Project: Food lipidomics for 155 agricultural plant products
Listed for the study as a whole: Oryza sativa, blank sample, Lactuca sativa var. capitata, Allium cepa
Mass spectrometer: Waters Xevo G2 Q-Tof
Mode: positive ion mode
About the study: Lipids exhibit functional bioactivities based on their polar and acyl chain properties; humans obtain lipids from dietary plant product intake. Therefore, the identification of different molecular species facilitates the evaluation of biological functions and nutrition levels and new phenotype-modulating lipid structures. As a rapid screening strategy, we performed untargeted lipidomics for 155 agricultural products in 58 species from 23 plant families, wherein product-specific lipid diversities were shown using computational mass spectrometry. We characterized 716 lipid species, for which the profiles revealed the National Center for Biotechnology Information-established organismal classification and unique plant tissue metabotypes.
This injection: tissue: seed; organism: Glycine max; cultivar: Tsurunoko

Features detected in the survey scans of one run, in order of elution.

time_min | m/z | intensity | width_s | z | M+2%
1.89 | 526.438 | 7.3e2 | 5 | - | -
1.90 | 255.160 | 1.1e3 | 12 | - | -
1.90 | 137.097 | 7.2e2 | 18 | - | -
1.91 | 245.137 | 8.9e2 | 15 | - | -
1.91 | 209.118 | 8.6e2 | 4 | - | -
1.91 | 185.120 | 8.3e2 | 6 | - | -
1.91 | 405.263 | 7.3e2 | 4 | - | -
1.91 | 185.078 | 5.9e2 | 7 | - | -
1.92 | 255.126 | 1.2e3 | 2 | - | -
1.92 | 239.129 | 1.0e3 | 20 | - | -
1.92 | 215.120 | 8.8e2 | 4 | - | -
1.92 | 187.099 | 5.5e2 | 6 | - | -
1.93 | 205.086 | 1.6e3 | 26 | - | -
1.93 | 199.101 | 6.2e2 | 8 | - | -
1.93 | 272.148 | 5.4e2 | 4 | - | -
1.93 | 291.196 | 5.4e2 | 5 | - | -
1.94 | 476.280 | 1.9e3 | 4 | - | -
1.94 | 243.119 | 1.0e3 | 2 | - | -
1.94 | 171.102 | 1.0e3 | 19 | - | -
1.94 | 139.077 | 6.9e2 | 6 | - | -
1.94 | 179.104 | 6.4e2 | 4 | - | -
1.94 | 137.095 | 6.2e2 | 4 | - | -
1.95 | 188.959 | 1.3e3 | 19 | - | -
1.95 | 171.148 | 8.4e2 | 7 | - | -
1.95 | 111.080 | 7.8e2 | 10 | - | -
1.95 | 153.092 | 7.6e2 | 13 | - | -
1.95 | 253.181 | 6.8e2 | 3 | - | -
1.95 | 215.133 | 5.7e2 | 7 | - | -
1.97 | 309.239 | 1.0e3 | 7 | - | -
1.97 | 185.117 | 8.7e2 | 7 | - | -
1.97 | 269.179 | 6.2e2 | 4 | - | -
1.97 | 213.154 | 5.4e2 | 4 | - | -
1.98 | 213.149 | 7.6e2 | 6 | - | -
1.98 | 193.124 | 7.5e2 | 13 | - | -
1.98 | 255.121 | 6.9e2 | 8 | - | -
1.98 | 205.081 | 6.8e2 | 4 | - | -
1.98 | 255.234 | 5.8e2 | 5 | - | -
1.99 | 311.296 | 1.7e3 | 8 | - | -
1.99 | 567.403 | 1.7e3 | 4 | 1 | -
1.99 | 585.414 | 1.3e3 | 4 | - | -
1.99 | 614.484 | 6.1e2 | 10 | - | -
1.99 | 125.096 | 5.4e2 | 14 | - | -
2.00 | 243.125 | 1.0e3 | 2 | - | -
2.00 | 151.095 | 7.3e2 | 5 | - | -
2.00 | 274.167 | 6.5e2 | 4 | - | -
2.00 | 228.131 | 6.3e2 | 8 | - | -
2.00 | 482.408 | 6.2e2 | 6 | - | -
2.00 | 570.455 | 5.8e2 | 10 | - | -
2.01 | 157.085 | 1.4e3 | 6 | - | -
2.01 | 195.101 | 9.1e2 | 10 | - | -
2.01 | 262.162 | 8.1e2 | 9 | - | -
2.01 | 225.150 | 7.1e2 | 11 | - | -
2.01 | 165.092 | 6.7e2 | 16 | - | -
2.01 | 199.167 | 5.6e2 | 8 | - | -
2.01 | 201.112 | 1.1e3 | 13 | - | -
2.01 | 267.150 | 9.0e2 | 4 | - | -
2.01 | 244.157 | 7.9e2 | 17 | - | -
2.01 | 213.144 | 7.1e2 | 5 | - | -
2.01 | 209.117 | 6.6e2 | 8 | - | -
2.01 | 269.136 | 5.9e2 | 4 | - | -
2.02 | 261.221 | 1.2e3 | 5 | - | -
2.02 | 293.174 | 9.6e2 | 5 | - | -
2.02 | 197.154 | 8.0e2 | 12 | - | -
2.02 | 181.086 | 7.8e2 | 3 | - | -
2.02 | 165.090 | 6.7e2 | 5 | - | -
2.02 | 243.214 | 5.4e2 | 5 | - | -
2.03 | 139.072 | 6.5e2 | 6 | - | -
2.03 | 300.182 | 5.8e2 | 4 | - | -
2.04 | 190.959 | 1.3e3 | 18 | - | -
2.04 | 280.164 | 6.5e2 | 4 | - | -
2.04 | 187.095 | 6.1e2 | 17 | - | -
2.05 | 197.117 | 1.1e3 | 18 | - | -
2.05 | 391.229 | 9.0e2 | 4 | - | -
2.05 | 599.395 | 7.8e2 | 2 | - | -
2.05 | 234.135 | 6.6e2 | 2 | - | -
2.05 | 201.121 | 6.2e2 | 4 | - | -
2.06 | 275.259 | 1.3e3 | 8 | - | -
2.06 | 188.961 | 1.0e3 | 9 | - | -
2.06 | 520.330 | 8.7e2 | 4 | - | -
2.06 | 227.201 | 7.4e2 | 7 | - | -
2.06 | 195.123 | 5.5e2 | 4 | - | -
2.07 | 269.176 | 8.6e2 | 10 | - | -
2.07 | 260.143 | 8.1e2 | 3 | - | -
2.07 | 225.108 | 7.9e2 | 4 | - | -
2.07 | 153.095 | 6.7e2 | 2 | - | -
2.07 | 481.300 | 6.2e2 | 1 | - | -
2.07 | 195.098 | 5.4e2 | 7 | - | -
2.08 | 603.330 | 1.0e3 | 1 | - | -
2.08 | 299.257 | 9.3e2 | 1 | - | -
2.08 | 127.111 | 6.8e2 | 8 | - | -
2.08 | 119.091 | 6.4e2 | 4 | - | -
2.08 | 117.093 | 6.4e2 | 2 | - | -
2.08 | 143.109 | 6.4e2 | 6 | - | -
2.08 | 283.268 | 6.3e2 | 4 | - | -
2.08 | 315.248 | 5.7e2 | 2 | - | -
2.08 | 675.436 | 1.2e3 | 5 | 1 | -
2.09 | 281.248 | 9.4e2 | 2 | - | -
2.09 | 246.166 | 6.6e2 | 2 | - | -
2.09 | 181.120 | 5.6e2 | 3 | - | -
2.09 | 675.445 | 1.0e3 | 4 | - | -
